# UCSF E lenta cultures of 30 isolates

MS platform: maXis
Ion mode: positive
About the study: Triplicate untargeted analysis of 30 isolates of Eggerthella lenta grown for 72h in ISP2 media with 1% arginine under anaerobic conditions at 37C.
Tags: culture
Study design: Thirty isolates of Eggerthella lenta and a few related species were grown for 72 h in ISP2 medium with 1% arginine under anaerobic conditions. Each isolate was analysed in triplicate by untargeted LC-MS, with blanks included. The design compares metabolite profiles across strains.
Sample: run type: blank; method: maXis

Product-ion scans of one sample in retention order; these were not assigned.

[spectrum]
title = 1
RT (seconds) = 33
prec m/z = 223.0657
m/z	Abund
223.0661	999
207.0355	748
191.0027	585
192.0011	290
209.0152	219
141.9581	217
113.9635	154
159.9719	146
84.9611	115
163.1095	100
208.0148	100
97.9713	97
159.0305	97
178.9714	97

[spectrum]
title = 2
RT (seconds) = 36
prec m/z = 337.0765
m/z	Abund
337.0792	999
181.0824	125
180.0008	44
205.0155	41
189.0059	39
321.1370	38
335.2152	38
129.0987	35
282.0502	35
281.1309	35
314.1116	34
100.1109	33
267.1163	33
301.0656	33

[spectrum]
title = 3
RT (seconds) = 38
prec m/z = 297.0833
m/z	Abund
283.0352	999
281.0539	899
267.0008	819
248.9916	774
265.0179	692
191.0018	412
207.0347	270
282.0556	235
225.0444	227
284.0297	177
295.1593	162
237.1189	150
223.0272	142
249.9913	125

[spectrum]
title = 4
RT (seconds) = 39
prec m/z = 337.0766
m/z	Abund
337.0757	999
181.0854	42
123.0832	25
335.1816	22
195.1042	20
278.9623	19
224.0370	19
228.0334	19
264.9970	19
193.0825	18
163.0758	17
162.0128	16
331.1232	16
201.1483	16

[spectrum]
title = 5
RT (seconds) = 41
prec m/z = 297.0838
m/z	Abund
281.0530	999
248.9894	677
267.0014	543
283.0340	509
225.0447	500
207.0339	499
265.0249	365
205.0185	217
229.0043	198
282.0554	185
285.0383	178
84.9598	155
227.0237	153
208.0342	133

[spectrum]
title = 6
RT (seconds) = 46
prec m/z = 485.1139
m/z	Abund
485.1127	999
227.0409	157
188.9726	104
100.1143	98
228.0381	82
300.0683	82
277.1365	75
225.0481	72
191.0003	60
203.0544	57
303.0558	56
149.0502	54
207.0314	54
209.0136	54

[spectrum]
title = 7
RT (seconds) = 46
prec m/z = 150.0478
m/z	Abund
133.0147	999
132.0053	299
115.0055	296
84.9602	196
150.0453	169
136.0473	122
132.9623	104
88.0156	98
118.9840	98
134.0196	92
75.0261	83
89.0615	71
135.0150	65

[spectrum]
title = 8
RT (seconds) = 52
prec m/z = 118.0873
m/z	Abund
118.0875	999
115.5068	62

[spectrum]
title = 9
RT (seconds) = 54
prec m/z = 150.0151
m/z	Abund
133.0147	999
132.0037	545
150.0172	501
84.9624	302
135.0122	142
134.0172	130
114.9992	123
122.9935	115
145.0545	115
111.0530	111
91.0565	108
137.0548	106
121.0347	101
80.9937	96

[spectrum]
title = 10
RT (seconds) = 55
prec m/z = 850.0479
m/z	Abund
808.0024	999
809.0032	253
245.9361	138
850.0491	131
248.9194	92
299.9274	57
655.9738	57
85.9616	56
652.8785	51
212.9123	50
691.2867	47
298.9287	45
225.9402	44
238.9685	44

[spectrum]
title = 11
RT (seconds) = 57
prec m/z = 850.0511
m/z	Abund
808.0055	999
808.9984	230
245.9387	166
246.9188	75
675.9915	71
431.9509	68
227.9216	63
551.9240	56
664.5618	56
167.9392	53
356.7979	53
175.9943	51
583.3704	51
243.9348	45

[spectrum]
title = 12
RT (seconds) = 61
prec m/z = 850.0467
m/z	Abund
807.9957	999
227.9265	275
675.9702	250
245.9386	239
808.9907	239
440.0003	166
225.9264	162
635.9615	131
250.9271	121
213.9902	104
228.9129	104
243.9401	102
299.9337	102
850.0417	102

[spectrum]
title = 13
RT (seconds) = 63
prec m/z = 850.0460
m/z	Abund
808.0004	999
809.0059	121
245.9352	108
210.9244	101
246.9227	101
227.9291	87
675.9875	66
269.9398	58
175.9919	52
655.9745	46
318.9298	44
631.0409	44
583.9592	43
149.9473	42

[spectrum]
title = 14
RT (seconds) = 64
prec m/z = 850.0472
m/z	Abund
807.9977	999
675.9760	121
850.0569	121
563.9713	98
808.9954	78
299.9241	74
164.9603	71
663.8667	66
328.9700	65
720.3453	64
426.8542	55
212.9147	54
675.6012	54
286.9418	52

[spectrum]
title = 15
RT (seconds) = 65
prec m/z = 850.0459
m/z	Abund
807.9989	999
675.9861	275
809.0059	157
175.9899	87
161.0360	75
299.9280	70
703.9849	70
850.0530	70
543.9717	69
161.9512	67
583.9825	67
207.9227	66
340.9482	63
223.0714	59

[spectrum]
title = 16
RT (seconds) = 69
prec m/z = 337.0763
m/z	Abund
337.0757	999
331.1186	128
335.1834	77
135.0008	56
84.9610	52
313.1187	46
115.0007	45
224.0360	44
217.1093	43
252.0506	43
313.8560	40
136.9909	39
221.0981	39
296.0602	38

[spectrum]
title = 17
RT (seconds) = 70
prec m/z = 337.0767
m/z	Abund
337.0746	999
331.1201	99
313.1075	84
139.1113	74
335.1908	71
332.9875	66
290.0742	59
102.0597	56
265.0506	55
278.1086	54
211.1469	43
249.1129	42
233.0391	41
96.0867	40

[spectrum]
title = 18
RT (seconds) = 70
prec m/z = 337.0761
m/z	Abund
337.0777	999
331.1266	75
303.1216	35
207.2190	31
137.0973	26
313.1029	26
123.0818	25
224.0376	25
84.9613	24
226.0618	24
332.1203	24
219.0864	23
298.0364	23
335.1907	23

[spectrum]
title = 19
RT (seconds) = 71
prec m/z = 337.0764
m/z	Abund
337.0765	999
313.1071	43
181.0866	41
267.1163	36
140.0709	36
216.9751	33
335.1860	29
299.0619	28
195.1060	26
297.0651	26
181.1046	25
193.1246	25
313.0709	25
123.0454	24

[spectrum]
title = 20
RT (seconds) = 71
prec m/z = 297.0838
m/z	Abund
281.0508	999
267.0009	666
283.0350	590
265.0222	575
209.0119	539
191.0043	318
223.0391	251
295.1127	251
225.0450	242
248.9916	197
268.0116	179
164.9889	164
201.0121	145
279.0136	142

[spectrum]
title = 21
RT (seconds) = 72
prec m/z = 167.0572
m/z	Abund
84.9602	999
167.0571	568
149.0448	274
125.9894	193
151.0297	178
109.0661	121
133.0154	107
149.0949	81
158.0267	61
165.0012	56
97.9914	49
156.0725	49
123.0098	48
124.0827	46

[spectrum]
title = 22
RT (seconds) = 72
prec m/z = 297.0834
m/z	Abund
281.0492	999
265.0203	507
283.0318	501
266.9996	490
282.0549	351
191.0052	334
207.0343	322
205.0177	320
295.1551	302
248.9883	265
225.0445	256
284.0291	181
210.0187	173
123.0877	147

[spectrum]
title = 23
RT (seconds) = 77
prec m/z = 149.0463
m/z	Abund
133.0156	999
149.0476	820
132.0043	396
115.0057	217
110.0282	149
128.0221	143
120.0793	133
116.9712	120
121.9648	117
122.0203	110
127.0004	110
97.9906	107
89.0178	104
109.0249	104

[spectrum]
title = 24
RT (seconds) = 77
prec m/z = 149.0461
m/z	Abund
149.0473	999
133.0159	730
84.9600	434
132.0047	407
104.0062	293
91.0550	255
137.0159	183
147.0394	176
120.9846	152
75.0271	148
108.9881	134
146.0277	134
137.0386	124
129.9521	103

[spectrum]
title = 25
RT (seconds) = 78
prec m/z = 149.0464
m/z	Abund
149.0449	999
133.0148	577
84.9596	362
132.0066	206
135.0149	161
104.0042	153
111.0271	147
130.0083	144
103.0566	141
96.0168	138
108.0441	135
133.0635	135
115.0048	126
75.0244	111

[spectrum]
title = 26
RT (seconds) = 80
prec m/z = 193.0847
m/z	Abund
193.0872	999
135.0452	296
170.9747	253
169.9856	166
112.9433	133
135.0078	133
158.9976	130
110.0764	127
125.0982	127
127.0090	123
137.0958	123
121.0895	110
97.0633	107
132.0515	97

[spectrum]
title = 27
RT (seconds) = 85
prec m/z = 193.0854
m/z	Abund
193.0881	999
151.0419	437
175.9588	264
135.0453	222
135.0825	222
153.9520	215
152.0755	180
98.9754	166
132.0484	160
176.1526	146
137.0605	139
164.8848	83
160.0255	76

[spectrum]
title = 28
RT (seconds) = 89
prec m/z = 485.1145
m/z	Abund
485.1119	999
225.0636	69
325.0060	47
297.0371	44
313.0636	38
299.1405	37
199.0415	35
235.0632	34
415.8466	33
400.0185	32
257.9880	30
263.0703	29
188.9746	29
191.0359	29

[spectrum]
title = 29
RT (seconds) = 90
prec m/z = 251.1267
m/z	Abund
251.1267	999
123.0418	263
127.0489	229
164.9853	178
241.0194	161
189.9779	144
137.0635	140
195.0997	140
208.9724	140
209.0917	140
153.0583	133
97.0640	127
123.0805	127
233.1718	127

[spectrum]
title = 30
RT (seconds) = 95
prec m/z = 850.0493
m/z	Abund
808.0005	999
809.0023	146
675.9735	134
563.9637	124
850.0471	107
248.9318	94
175.9880	91
810.0073	89
319.9406	86
245.9389	80
334.0164	80
543.9627	68
695.9816	68
512.8804	62

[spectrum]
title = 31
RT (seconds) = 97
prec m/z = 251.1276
m/z	Abund
251.1264	999
123.0755	188
194.9376	176
120.0486	161
147.1259	157
152.9517	149
241.0281	149
111.0786	145
209.1299	133
190.9522	129
224.0125	129
192.9388	118
119.0884	114
165.0735	106

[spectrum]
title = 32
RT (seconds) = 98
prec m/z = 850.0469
m/z	Abund
808.0028	999
299.9284	122
246.9209	113
809.0020	113
675.9802	105
676.9933	98
808.9655	83
227.9266	71
228.9095	63
513.4826	62
353.0439	57
167.9368	56
850.0527	56
245.9384	55

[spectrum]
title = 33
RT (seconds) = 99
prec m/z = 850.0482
m/z	Abund
807.9975	999
675.9822	187
809.0099	155
850.0513	105
227.9267	99
248.9177	90
655.9589	65
807.9155	65
181.0862	63
562.0996	62
236.9544	58
544.0037	56
238.9597	50
155.9838	47

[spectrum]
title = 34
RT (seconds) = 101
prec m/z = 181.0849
m/z	Abund
181.0847	999
141.9596	367
159.9708	310
153.1373	268
123.0429	264
97.9693	260
165.0938	142
156.1377	118
136.0791	103
159.0264	99
112.9544	93
85.0669	89
163.1211	85
172.1297	85

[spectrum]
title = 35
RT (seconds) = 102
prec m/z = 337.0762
m/z	Abund
337.0735	999
84.9613	161
313.1049	122
331.1176	99
216.9875	87
205.0759	82
335.1782	76
196.0490	75
296.9166	68
199.1194	65
295.9917	65
139.0085	63
325.9088	63
166.9438	61

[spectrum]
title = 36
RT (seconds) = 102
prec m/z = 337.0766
m/z	Abund
337.0737	999
331.1219	144
284.0874	80
84.9598	78
85.1019	78
240.0260	74
209.0880	70
235.1324	70
271.0750	68
124.0857	67
251.0617	63
285.1110	63
153.1325	61
183.0613	61

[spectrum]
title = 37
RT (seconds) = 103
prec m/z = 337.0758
m/z	Abund
337.0774	999
84.9589	142
335.1747	109
315.0644	95
140.0700	91
331.1196	79
194.9958	72
335.1099	72
97.9717	70
314.1089	70
217.1149	69
167.0146	62
155.0051	59
313.1013	59

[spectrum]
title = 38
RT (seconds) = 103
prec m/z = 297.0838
m/z	Abund
282.0495	999
267.0035	988
265.0232	639
295.1517	565
241.0258	400
249.9863	377
225.0450	360
295.1247	314
283.0359	308
284.0302	308
237.1075	297
248.9922	291
260.0186	274
243.0746	240

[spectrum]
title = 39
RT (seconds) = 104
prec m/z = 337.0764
m/z	Abund
337.0772	999
331.1153	125
252.8571	116
295.1179	107
185.0996	101
234.0001	101
84.9605	98
263.1268	94
296.9054	94
130.9842	92
313.2049	92
223.0976	89
269.0492	89
254.0489	87

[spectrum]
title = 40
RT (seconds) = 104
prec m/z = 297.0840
m/z	Abund
283.0389	999
225.0426	960
205.0164	609
281.0494	546
266.9987	468
265.0201	434
237.1152	390
268.9969	331
223.0351	292
235.1374	268
216.0477	258
181.0839	253
248.9923	253
137.0962	205

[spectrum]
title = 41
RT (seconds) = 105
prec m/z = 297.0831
m/z	Abund
281.0563	999
267.0000	562
283.0363	562
248.9951	449
245.0884	401
267.9995	395
225.0420	359
190.9982	305
114.9553	251
136.9291	239
295.1490	233
196.9781	227
205.0230	227
229.0015	227

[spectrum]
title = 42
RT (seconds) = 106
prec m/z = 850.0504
m/z	Abund
807.9967	999
808.9987	238
248.9179	179
675.9766	141
850.0560	138
299.9215	100
227.9283	92
563.9823	91
162.9610	78
655.9604	70
320.9227	66
330.8704	64
383.0446	63
462.0004	63

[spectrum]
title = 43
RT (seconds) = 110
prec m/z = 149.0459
m/z	Abund
132.0061	999
149.0452	726
84.9588	473
133.0112	428
130.0109	302
132.9947	224
130.9659	212
135.0005	204
92.9718	200
135.0595	192
88.9566	179
126.0463	163
106.0434	159
108.0337	155

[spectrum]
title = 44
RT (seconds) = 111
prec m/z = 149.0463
m/z	Abund
149.0445	999
132.0050	979
84.9629	385
122.0193	370
80.9940	365
120.0837	314
99.0060	238
110.0117	228
80.9464	223
75.0254	218
113.0573	213
133.0160	198
93.0710	177
123.0791	162

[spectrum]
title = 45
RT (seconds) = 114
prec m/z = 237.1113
m/z	Abund
237.1116	999
123.0796	444
224.0463	254
137.1008	240
129.0739	217
147.9829	190
107.0792	185
152.9562	171
163.0351	171
219.1358	157
221.1238	157
101.0642	153
125.0630	153
194.9585	143

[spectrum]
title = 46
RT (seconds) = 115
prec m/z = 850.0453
m/z	Abund
807.9998	999
227.9250	253
246.9238	165
809.0104	141
850.0475	134
675.9781	131
245.9389	119
655.9807	98
200.9364	80
543.9736	79
225.9333	76
450.1206	76
665.0133	65
206.9910	61

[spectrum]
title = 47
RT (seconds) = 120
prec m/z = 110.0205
m/z	Abund
87.0062	999
77.9988	481
96.0100	357
81.0703	159
91.0279	113
82.9950	96
95.0508	93
86.0062	91
99.9459	62

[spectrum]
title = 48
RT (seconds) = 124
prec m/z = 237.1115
m/z	Abund
237.1124	999
169.0830	288
215.0306	280
224.0395	191
149.0095	171
81.0718	162
146.9149	162
161.1304	162
200.9364	158
217.0338	150
181.1304	146
124.9865	142
137.0943	138
159.1142	138

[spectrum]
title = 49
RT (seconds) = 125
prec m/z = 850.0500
m/z	Abund
807.9996	999
228.9102	156
563.9630	138
809.0157	111
675.9866	88
167.9422	85
227.9227	82
229.9791	77
232.9218	67
250.9094	63
293.9382	63
236.9589	61
292.9211	59
639.4547	57

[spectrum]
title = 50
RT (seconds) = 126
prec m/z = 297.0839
m/z	Abund
281.0510	999
266.9984	444
248.9855	436
191.0037	295
205.0165	251
283.0299	251
279.2592	220
266.0258	211
101.9893	189
148.9671	176
214.0282	176
123.0805	172
295.1718	167
142.0631	154

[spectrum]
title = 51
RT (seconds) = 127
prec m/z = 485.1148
m/z	Abund
485.1168	999
207.0368	160
301.0795	139
184.9745	130
298.9034	130
411.0070	127
379.7749	118
368.9440	115
394.1215	115
224.0651	109
284.0467	109
341.0475	109
211.0398	106
277.1550	94

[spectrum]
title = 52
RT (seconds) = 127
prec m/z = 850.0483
m/z	Abund
808.0005	999
809.0074	279
245.9388	149
675.9813	149
563.9802	142
227.9251	120
228.9078	113
359.9625	93
342.0883	89
543.9589	87
247.0269	86
657.7733	86
398.8617	80
155.9808	78

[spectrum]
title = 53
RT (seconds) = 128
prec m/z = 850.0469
m/z	Abund
808.0019	999
809.0089	303
228.9096	142
850.0345	136
675.9861	113
319.9330	95
183.9559	88
75.0573	84
225.9253	84
324.9344	72
112.0565	68
230.9058	68
807.3157	68
221.9476	66

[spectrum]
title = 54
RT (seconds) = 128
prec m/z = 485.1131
m/z	Abund
485.1145	999
301.0750	142
442.0233	126
294.0696	103
181.0017	99
84.9593	97
210.0087	87
253.1111	81
223.0603	71
225.0253	71
334.8059	71
137.9444	69
472.9613	69
134.0454	67

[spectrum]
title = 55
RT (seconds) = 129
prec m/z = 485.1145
m/z	Abund
485.1122	999
209.0817	95
223.0658	87
246.9618	71
395.0338	67
433.9773	64
285.1294	56
372.0829	56
373.1118	54
301.0594	53
169.0977	51
152.0589	50
160.9927	50
412.9211	50

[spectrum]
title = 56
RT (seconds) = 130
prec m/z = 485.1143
m/z	Abund
485.1139	999
441.0276	126
239.1228	124
253.1283	121
244.9735	99
416.3910	96
342.0146	92
302.0666	89
410.9586	89
224.0706	87
226.0149	87
433.0782	87
212.9446	80
321.1015	80

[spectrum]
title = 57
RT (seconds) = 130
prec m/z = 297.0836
m/z	Abund
281.0556	999
295.1527	944
265.0215	812
295.1198	624
283.0544	585
263.0128	539
102.9736	476
248.9918	476
84.9634	460
223.0260	429
179.0030	421
205.0190	414
195.0977	398
165.0886	375

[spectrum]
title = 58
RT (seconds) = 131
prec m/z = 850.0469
m/z	Abund
807.9930	999
809.0015	206
207.9201	162
850.0410	129
245.9420	118
247.9345	102
543.9612	102
451.9574	92
563.9600	92
580.8301	92
162.9641	90
248.9172	86
216.9740	85
323.0129	77

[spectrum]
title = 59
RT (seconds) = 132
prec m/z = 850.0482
m/z	Abund
808.0015	999
809.0010	232
850.0424	141
245.9374	128
227.9314	95
675.9807	84
359.9429	82
451.9706	75
474.0978	68
210.9218	65
320.9200	58
446.8549	55
299.9294	54
583.9700	49

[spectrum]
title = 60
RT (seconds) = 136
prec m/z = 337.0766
m/z	Abund
337.0723	999
295.0934	212
289.0555	187
277.1414	184
209.0722	146
221.1148	140
211.1782	136
335.3816	136
295.0173	133
163.1192	130
253.0662	124
260.1504	117
311.8924	117
136.0735	114
